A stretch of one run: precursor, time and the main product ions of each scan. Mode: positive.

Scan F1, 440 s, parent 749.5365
200.0796; 3
207.1074; 3
237.1215; 3
270.9868; 3
423.3212; 3
616.4250; 3
745.9655; 3
747.4941; 4
747.5475; 3
749.5407; 100

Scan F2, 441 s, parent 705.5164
147.1140; 3
184.0774; 2
274.0604; 3
453.2474; 2
467.3409; 2
540.3922; 3
644.0246; 3
702.6655; 3
703.4120; 2
705.5135; 100

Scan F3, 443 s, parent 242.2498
97.1021; 7
189.1630; 5
225.2422; 5
242.2494; 100

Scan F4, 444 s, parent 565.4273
195.1335; 6
197.1210; 6
283.2655; 100
284.2744; 8
314.6749; 6
562.3828; 16
562.8640; 12
563.3604; 8
563.8811; 9
565.4216; 8

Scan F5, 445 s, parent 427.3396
99.0770; 4
159.0852; 5
161.0997; 3
177.1660; 3
187.1594; 4
329.3242; 4
391.3431; 3
411.3962; 3
425.2093; 3
427.3385; 100

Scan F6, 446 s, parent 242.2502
85.1027; 10
123.1203; 11
150.9760; 9
161.0609; 6
224.2484; 7
242.2502; 100

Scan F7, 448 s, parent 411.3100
121.1038; 4
173.1630; 4
226.1768; 5
230.1957; 4
239.1719; 4
343.2277; 5
373.2611; 5
374.2881; 4
393.3536; 6
411.3068; 100

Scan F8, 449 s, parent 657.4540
167.1035; 7
357.2857; 9
439.2640; 8
455.3490; 8
601.8978; 9
653.4363; 9
654.9404; 7
655.4111; 7
655.4773; 11
657.4582; 100

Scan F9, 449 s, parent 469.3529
89.0590; 100
125.0942; 39
149.0579; 31
161.0457; 35
192.1840; 39
195.1399; 31
207.0666; 32
211.1140; 32
230.1511; 32
298.8735; 35

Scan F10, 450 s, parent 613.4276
89.0575; 5
177.1166; 5
186.1576; 5
317.1718; 15
352.2494; 6
373.3257; 6
587.3803; 5
595.4679; 5
611.4175; 7
613.4321; 100

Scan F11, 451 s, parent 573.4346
95.0868; 4
295.2555; 4
440.0129; 3
496.3725; 3
499.5308; 3
552.0235; 3
570.4043; 17
571.3763; 3
571.4151; 6
573.4312; 100

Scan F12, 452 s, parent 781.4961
113.0960; 9
311.2936; 32
337.1740; 10
732.0936; 9
777.5098; 9
777.5696; 9
778.5653; 10
779.5073; 18
779.5685; 22
781.4874; 100
